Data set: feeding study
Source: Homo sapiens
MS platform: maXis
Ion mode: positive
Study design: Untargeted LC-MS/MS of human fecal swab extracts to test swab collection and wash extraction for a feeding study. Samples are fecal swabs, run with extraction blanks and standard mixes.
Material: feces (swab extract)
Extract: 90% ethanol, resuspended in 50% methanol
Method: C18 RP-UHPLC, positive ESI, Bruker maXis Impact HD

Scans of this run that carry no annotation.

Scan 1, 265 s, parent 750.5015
m/z (Th),Int. (%)
158.1260,100
116.1133,22
574.3882,12
159.1292,9
83.0541,7
115.0816,5
116.0772,5
575.3917,4

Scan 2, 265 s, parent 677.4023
m/z (Th),Int. (%)
677.3998,100
674.3905,17
674.8929,12
133.0933,7
675.3937,6
89.0649,5
481.2877,4
437.2590,4
393.2306,3
349.2024,3
525.3167,3
177.1216,3
305.1737,2
675.8947,2
261.1447,2
569.3441,1
217.1162,1
155.0789,1
87.0490,1
144.1101,1
287.1635,1
482.2881,1
111.0503,1
134.0967,1
438.2618,1
375.2195,1
137.0669,1
243.1350,1

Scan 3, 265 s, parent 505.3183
m/z (Th),Int. (%)
133.0930,100
89.0651,79
177.1216,56
87.0492,15
102.0733,14
144.0841,13
221.1503,12
134.0949,10
124.0870,10
217.1454,9
144.1089,9
166.0974,9
123.0876,8
80.0601,7
435.2843,7
120.0872,6
83.0541,6
73.0328,6
233.0849,6
131.0791,6
481.2852,5
503.2940,5
305.1711,5
146.1017,5
331.1896,5
178.1244,5
251.0963,5
207.0648,5

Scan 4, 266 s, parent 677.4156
m/z (Th),Int. (%)
133.0932,100
89.0652,69
674.3929,60
674.8945,42
177.1219,36
675.3932,23
437.2592,18
481.2884,17
155.0789,17
87.0492,15
525.3166,13
111.0500,11
393.2312,11
137.0681,10
305.1733,10
287.1649,10
199.1077,10
261.1458,9
131.0778,9
243.1361,9
175.1058,8
134.0975,8
349.2021,8
675.8939,8
375.2203,8
331.1924,8
569.3448,8
113.0661,7

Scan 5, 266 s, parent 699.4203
m/z (Th),Int. (%)
699.4153,100
696.4067,18
696.9086,12
133.0933,7
697.4099,7
89.0650,5
144.1096,4
437.2593,3
481.2877,3
177.1217,3
697.9119,2
349.2018,2
525.3165,2
393.2306,2
305.1729,2
261.1463,1
87.0495,1
569.3474,1
217.1168,1
155.0787,1
287.1652,1
199.1061,1
111.0511,1
130.0927,1
482.2914,1

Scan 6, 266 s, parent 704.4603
m/z (Th),Int. (%)
144.1100,100
700.9204,28
130.0935,17
701.4205,14
127.0825,12
145.1138,8
83.0544,7
89.0652,7
123.0875,6
170.1267,6
102.0970,6
133.0936,5
102.0614,5
588.4059,5
233.1655,5
288.1960,5
562.3867,4

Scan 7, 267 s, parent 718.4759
m/z (Th),Int. (%)
144.1099,100
158.1262,93
538.3668,12
83.0544,10
127.0824,10
116.1134,10
145.1129,9
159.1298,9
556.3782,9
574.3896,8
560.3729,7
586.3912,7
102.0609,6
116.0774,5
133.0935,5
718.4749,5
89.0650,5
123.0873,5
102.0973,4

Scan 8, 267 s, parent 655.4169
m/z (Th),Int. (%)
133.0936,100
89.0650,68
177.1214,41
652.3786,25
652.8788,21
87.0496,19
155.0799,17
111.0496,15
113.0657,15
287.1631,14
653.3748,13
437.2611,11
283.1884,10
134.0968,9
525.3181,9
131.0773,9
195.1330,9
157.0943,9
243.1338,8
199.1079,8
349.2006,7
95.0555,7
175.1071,7
239.1618,6
393.2292,6
481.2914,6
375.2207,6
137.0662,6

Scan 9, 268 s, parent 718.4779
m/z (Th),Int. (%)
158.1267,100
144.1102,27
116.1138,12
538.3681,10
159.1299,9
116.0774,7
556.3800,7
574.3910,6
127.0827,6
233.1668,5
123.0876,5
83.0544,4

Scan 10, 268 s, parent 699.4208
m/z (Th),Int. (%)
699.4169,100
133.0936,18
696.4078,15
696.9098,11
89.0654,11
144.1104,7
177.1221,6
697.4116,6
481.2898,4
437.2597,4
525.3183,4
393.2318,3
87.0497,3
305.1751,3
155.0792,3
349.2033,2
111.0510,2
134.0978,2
137.0681,2
697.9136,2
131.0777,2
261.1454,2
287.1648,2
243.1366,2
331.1949,2
569.3462,2
375.2219,2
199.1075,1

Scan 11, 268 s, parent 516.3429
m/z (Th),Int. (%)
133.0936,100
89.0653,100
177.1223,40
102.0733,24
124.0875,22
73.0335,17
80.0600,16
87.0498,14
513.2994,14
481.2905,12
90.0685,11
277.1119,11
437.2612,11
134.0976,10
233.0837,9
251.0931,9
514.2983,8
131.0771,8
305.1744,8
146.1022,7
393.2336,6
349.2011,6
166.0994,5
123.0494,5
237.1209,5

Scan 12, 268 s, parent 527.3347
m/z (Th),Int. (%)
133.0932,100
89.0653,67
177.1216,50
144.0840,19
221.1500,12
134.0988,10
131.0781,9
87.0493,8
251.0977,8
166.0985,8
124.0884,8
525.3205,8
123.0878,7
102.0735,7
233.0826,7
90.0680,7
267.1354,6
435.2425,6
331.1922,6
73.0343,6
283.1932,5
305.1887,5
481.2881,5
209.0892,5
130.0948,4
375.2184,4
391.2100,4
337.1781,4

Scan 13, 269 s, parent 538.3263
m/z (Th),Int. (%)
538.3263,100
133.0936,57
89.0652,40
177.1223,20
124.0880,16
102.0734,16
80.0595,9
155.1078,7
87.0490,6
535.3197,5
73.0333,5
146.1015,4
111.0795,4
134.0973,4
144.0856,4
535.8239,3
131.0785,3
117.0971,3
536.3109,3
221.1508,2

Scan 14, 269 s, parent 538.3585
m/z (Th),Int. (%)
133.0940,100
89.0654,83
177.1226,31
102.0740,30
124.0880,24
73.0329,14
80.0598,12
87.0499,12
146.1024,10
155.1088,6
131.0781,5
134.0969,5
111.0802,4
221.1498,4

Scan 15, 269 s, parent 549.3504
m/z (Th),Int. (%)
133.0939,100
89.0657,78
177.1225,52
144.0853,24
221.1516,15
166.1003,13
130.0943,12
134.0972,9
102.0737,9
87.0498,8
124.0881,7
123.0876,7
131.0778,7
80.0605,5
178.1274,5
188.1137,5
375.2213,4
155.1087,4

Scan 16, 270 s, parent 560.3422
m/z (Th),Int. (%)
560.3422,100
158.1270,37
116.1142,6
116.0776,5
133.0937,5
123.0879,4
89.0654,4
557.3338,4
177.1227,3
144.0862,3
98.1028,3
159.1303,3
233.1669,3
557.8344,2
144.1099,2
558.3325,2
166.0999,2

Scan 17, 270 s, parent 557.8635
m/z (Th),Int. (%)
158.1271,100
116.1141,17
116.0777,14
133.0940,10
123.0876,10
159.1304,8
98.1027,8
233.1668,7
89.0655,7
177.1232,7
144.1106,4

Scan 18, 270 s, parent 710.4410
m/z (Th),Int. (%)
133.0942,100
89.0656,63
437.2622,42
525.3207,39
177.1227,38
393.2337,37
349.2052,32
481.2902,32
569.3474,30
144.1111,27
305.1784,27
130.0952,24
613.3786,17
261.1474,17
438.2672,14
482.2949,14
113.0667,12
217.1186,12
137.0674,11
123.0874,11
287.1628,11
155.0789,10
87.0492,9
111.0501,9
199.1080,9
221.1527,8
526.3217,8
127.0818,8

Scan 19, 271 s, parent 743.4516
m/z (Th),Int. (%)
743.4495,100
740.4412,16
158.1279,12
740.9424,11
133.0944,10
741.4440,6
89.0658,6
481.2934,4
525.3205,4
437.2635,4
177.1228,4
393.2344,3
349.2047,3
569.3503,3
305.1770,2
741.9457,2
586.3575,2
261.1477,1
613.3801,1
87.0502,1
155.0807,1
526.3253,1
217.1183,1
570.3530,1
287.1666,1
331.1965,1
243.1375,1
482.2955,1

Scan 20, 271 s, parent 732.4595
m/z (Th),Int. (%)
158.1277,100
144.1110,55
133.0945,27
89.0661,17
177.1240,12
481.2917,12
525.3207,12
437.2631,11
159.1311,10
116.1148,10
393.2351,9
349.2045,8
83.0552,6
574.3926,6
116.0782,6
569.3505,6
305.1769,6
87.0498,5
127.0839,5
115.0821,5
145.1139,5
590.3898,4

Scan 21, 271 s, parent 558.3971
m/z (Th),Int. (%)
158.1275,100
133.0944,61
89.0658,46
177.1234,20
102.0743,18
116.1146,17
116.0781,14
124.0891,14
123.0883,12
159.1309,10
87.0500,8
80.0601,7
144.1110,7
98.1029,7
146.1027,6
233.1687,5
155.1089,5
73.0336,5
113.0664,5

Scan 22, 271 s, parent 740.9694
m/z (Th),Int. (%)
133.0944,100
158.1275,94
89.0659,64
177.1232,38
586.3573,24
481.2935,23
525.3203,21
437.2631,18
393.2340,17
569.3498,17
349.2061,14
87.0498,13
155.0799,12
305.1768,11
199.1097,11
287.1675,10
131.0777,10
375.2238,9
331.1942,9
116.0784,9
159.1300,8
144.1113,8
613.3766,8
261.1463,8
175.1076,8
111.0506,7
221.1512,7
113.0670,7

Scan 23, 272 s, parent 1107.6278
m/z (Th),Int. (%)
439.3848,100
421.3731,79
163.0702,37
440.3886,35
422.3765,23
457.3979,22
141.0271,19
597.4169,13
423.3868,12
145.0584,11
381.3413,11
615.4263,10
571.4349,10
159.0390,10
403.3618,9
458.4004,8
321.1008,8
553.4265,7
441.3915,7
177.0501,7
201.1756,6
215.1932,5
219.1877,5
149.1426,5
409.3727,5
598.4172,5
203.1912,4
616.4261,4

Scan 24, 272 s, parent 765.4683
m/z (Th),Int. (%)
765.4660,100
762.4584,15
762.9584,12
133.0947,9
763.4611,6
89.0660,6
158.1278,4
525.3231,4
481.2935,4
437.2644,4
177.1237,4
393.2366,3
569.3514,3
763.9616,3
349.2064,2
305.1789,2
261.1473,2
613.3784,1
87.0498,1
526.3248,1
243.1389,1
482.2961,1
134.0991,1
287.1671,1
331.1967,1
137.0690,1
375.2270,1
657.4111,1

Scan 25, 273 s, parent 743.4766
m/z (Th),Int. (%)
158.1279,100
133.0946,88
89.0661,51
177.1228,37
740.4465,29
740.9446,18
87.0505,14
586.3605,10
588.3750,8
155.0799,8
134.0982,8
116.1144,8
741.4456,7
525.3220,7
116.0788,7
131.0789,7
83.0551,7
221.1528,6
199.1091,6
437.2666,6
481.2921,6
137.0685,6
393.2356,6
113.0666,6
159.1304,6
243.1378,6
375.2273,6
331.1950,6

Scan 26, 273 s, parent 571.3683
m/z (Th),Int. (%)
133.0949,100
158.1275,77
177.1238,67
89.0654,61
144.0866,28
569.3511,18
547.3265,15
87.0505,13
233.0850,11
251.0968,11
131.0796,11
116.1160,11
568.3376,10
124.0910,10
552.6500,9
116.0777,9
547.6627,8
102.0735,8
221.1523,7
525.3220,7
103.0454,7
178.1266,7
166.1019,7
277.1118,7
199.1062,6
189.0577,6
134.0981,6
419.2534,6

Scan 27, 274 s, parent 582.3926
m/z (Th),Int. (%)
133.0952,100
89.0664,87
177.1246,37
102.0750,27
124.0893,24
87.0507,12
80.0605,12
73.0340,12
155.1099,10
146.1040,9
131.0790,6
134.0979,5
111.0809,4
117.0993,4
178.1287,4

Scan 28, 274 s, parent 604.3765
m/z (Th),Int. (%)
604.3768,100
133.0953,6
601.3677,4
89.0661,4
177.1243,4
144.0874,3
601.8698,2
166.1019,2
221.1532,1
602.3680,1
188.1151,1

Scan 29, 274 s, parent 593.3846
m/z (Th),Int. (%)
343.1892,100
133.0955,26
344.1921,21
89.0663,16
591.3580,14
177.1243,13
466.2664,9
467.2721,7
144.0867,6
166.1015,4

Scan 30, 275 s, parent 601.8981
m/z (Th),Int. (%)
133.0955,100
89.0662,60
177.1243,56
144.0868,40
166.1012,26
221.1534,17
188.1158,14
102.0751,11
124.0897,8
178.1281,7
600.3467,7
155.1100,6
569.3474,6
134.0982,5
131.0793,5
175.1071,5
146.1048,5
265.1791,5
309.2094,4
210.1301,4

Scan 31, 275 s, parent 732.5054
m/z (Th),Int. (%)
158.1290,100
574.4000,19
116.1156,10
159.1322,10
83.0557,9
116.0794,7
575.4026,6
115.0838,5

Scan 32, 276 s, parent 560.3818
m/z (Th),Int. (%)
144.1125,100
123.0899,16
102.0632,11
233.1705,10
481.2954,10
437.2661,9
158.1292,9
145.1158,9
102.0984,8
133.0959,8
89.0668,8
525.3259,7
87.0511,6
177.1251,5
393.2371,5
349.2070,5
84.0874,4
524.3599,4

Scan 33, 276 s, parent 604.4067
m/z (Th),Int. (%)
133.0956,100
89.0667,65
177.1246,38
102.0755,29
124.0899,23
155.1104,16
80.0606,11
146.1046,11
87.0504,10
73.0344,8
221.1543,6
134.0986,6
131.0791,5
601.3690,4

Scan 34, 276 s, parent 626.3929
m/z (Th),Int. (%)
626.3932,100
133.0955,5
177.1253,4
144.0873,4
89.0668,3
623.3830,3
623.0751,2
166.1017,2
623.8853,2
221.1549,1
188.1176,1
624.3851,1
624.0813,1
134.1007,1
210.1320,1

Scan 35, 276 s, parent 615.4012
m/z (Th),Int. (%)
133.0955,100
89.0666,60
177.1249,53
144.0872,34
221.1533,18
166.1024,17
365.1743,14
613.3438,14
102.0753,11
612.3688,10
124.0894,8
188.1162,7
131.0786,6
611.8746,6
134.0994,6
366.1801,5
178.1310,5
175.1092,5
87.0510,4
569.3533,4
90.0701,4

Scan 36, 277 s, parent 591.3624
m/z (Th),Int. (%)
343.1918,100
344.1950,27
591.3622,24
467.2756,8
466.2696,8

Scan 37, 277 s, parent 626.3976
m/z (Th),Int. (%)
626.3961,100
133.0962,55
89.0670,33
177.1259,23
102.0759,13
623.0807,12
124.0904,12
155.1112,7
87.0517,6
146.1043,6
80.0613,5
623.3852,4
144.0875,4
134.0991,3
131.0802,3
166.1027,3
624.0806,3
343.1919,3
221.1561,3
73.0347,3
175.1105,2
90.0716,2
623.8894,2

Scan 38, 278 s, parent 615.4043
m/z (Th),Int. (%)
365.1750,100
613.3454,57
133.0964,30
89.0668,24
490.2669,20
366.1785,20
177.1255,14
321.1824,12
313.1770,9
325.1771,9
144.0880,9
202.1003,8
491.2737,8
343.1944,6
221.1566,5
367.1828,5
591.3661,4
322.1855,4
166.1020,4
124.0894,4

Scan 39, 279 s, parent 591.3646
m/z (Th),Int. (%)
343.1929,100
344.1960,24
591.3643,19
466.2708,7
467.2773,7

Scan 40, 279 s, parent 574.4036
m/z (Th),Int. (%)
158.1302,100
116.1163,17
116.0802,13
123.0905,11
98.1046,9
159.1335,8
481.3004,8
525.3281,7
233.1720,7
133.0964,6
437.2687,6
538.3787,5
569.3577,5
393.2418,5
89.0671,5
113.0686,4

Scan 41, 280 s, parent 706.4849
m/z (Th),Int. (%)
130.0952,100
123.0891,54
289.2001,45
127.0842,44
83.0554,42
365.2570,41
494.3439,40
307.2115,33
325.2233,26
233.1695,24
288.2002,22
115.0835,21
383.2685,19
548.3799,17
89.0663,16
156.1130,15
193.1356,12
133.0950,12
251.1814,12
495.3485,11
512.3563,10
137.1056,10
366.2607,9
159.1128,8
244.1709,8
290.2032,8
88.0821,8
530.3679,7

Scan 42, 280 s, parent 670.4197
m/z (Th),Int. (%)
670.4205,100
133.0953,7
144.0868,5
177.1243,4
667.4102,3
89.0662,3
166.1012,3
667.9122,3
188.1160,1
221.1533,1
668.4098,1
130.0951,1
265.1816,1
210.1297,1

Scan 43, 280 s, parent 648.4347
m/z (Th),Int. (%)
133.0951,100
89.0662,58
177.1245,34
102.0752,26
124.0890,23
155.1099,12
87.0506,12
146.1041,10
80.0604,9
144.1118,7
221.1529,7
131.0792,6
73.0336,6
175.1083,6
134.0985,6
158.1276,6
144.0864,5
117.1000,5
166.1011,5
90.0694,5
113.0668,4
645.3950,4
645.8981,4

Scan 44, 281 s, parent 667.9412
m/z (Th),Int. (%)
133.0951,100
177.1243,57
89.0663,53
144.0868,37
166.1011,31
188.1161,18
221.1540,17
124.0901,10
134.0981,9
155.1090,8
178.1290,8
210.1298,8
87.0505,8
102.0741,7
175.1074,7
666.3927,6
131.0784,5
232.1453,5
117.0984,5
130.0959,4
331.1965,4

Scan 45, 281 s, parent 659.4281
m/z (Th),Int. (%)
133.0951,100
89.0660,65
177.1237,49
144.0869,29
166.1011,16
87.0510,13
124.0888,12
221.1534,11
656.3918,10
655.8981,9
102.0750,9
188.1151,8
113.0678,8
213.0904,7
657.4050,7
131.0801,6
130.0950,6
90.0694,6
134.0995,6
155.1106,6
146.1032,5
265.1809,5
655.3979,4
123.0885,4
117.0984,4

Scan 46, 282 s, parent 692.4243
m/z (Th),Int. (%)
692.4246,100
133.0932,7
89.0648,4
177.1216,4
144.0847,4
689.4142,3
166.0989,3
689.9183,3
188.1134,2
221.1504,2
690.4171,1
158.1260,1
210.1275,1
130.0930,1
144.1091,1
178.1256,1

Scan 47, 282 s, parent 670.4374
m/z (Th),Int. (%)
133.0931,100
89.0651,52
177.1217,38
124.0872,27
102.0725,24
155.1071,14
146.1017,13
87.0489,10
221.1521,7
73.0333,7
80.0594,7
144.0846,7
131.0772,6
134.0964,6
667.4012,5
144.1089,5
175.1062,5
117.0977,4
166.0985,4

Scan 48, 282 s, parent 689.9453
m/z (Th),Int. (%)
133.0932,100
177.1215,66
89.0651,51
144.0846,48
166.0987,38
144.1101,29
188.1128,23
158.1257,19
130.0935,18
221.1488,17
123.0868,11
210.1267,10
127.0829,8
233.1657,7
134.0969,7
175.1058,7
87.0492,6
83.0543,6
124.0881,6
117.0970,6
155.1084,6
265.1790,6
688.3911,5
494.3396,5
232.1388,5
199.1355,5

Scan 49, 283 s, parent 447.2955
m/z (Th),Int. (%)
89.0646,100
133.0931,94
110.0773,48
404.3138,39
73.0328,37
177.1211,34
102.0733,30
156.0844,24
124.0865,22
80.0595,18
87.0492,14
134.0957,12
131.0772,8
405.3093,8
406.3324,7
146.1008,6
133.0385,6
111.0835,5
95.0646,5
179.1140,5
113.0665,5
155.1109,4
115.0837,4
159.1117,4
123.0892,4

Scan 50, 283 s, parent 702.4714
m/z (Th),Int. (%)
158.1243,100
144.1081,91
133.0916,47
89.0640,26
699.4065,24
177.1196,24
233.1634,19
123.0856,19
127.0808,18
699.9074,17
130.0922,16
144.0830,14
700.4062,14
116.1123,14
83.0530,11
166.0971,10
586.3840,9
159.1275,9
508.3491,8
289.1927,7
558.3882,7
145.0920,7
116.0757,7
145.1113,7
522.3654,7
365.2480,7
221.1476,7
700.9106,6

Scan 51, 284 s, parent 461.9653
m/z (Th),Int. (%)
89.0640,100
133.0917,89
73.0324,37
102.0721,32
124.0861,31
177.1194,31
80.0588,26
87.0485,22
146.1002,7
131.0761,6
90.0672,5
113.0646,5
221.1469,5
137.0677,4
134.0948,4
115.0793,4
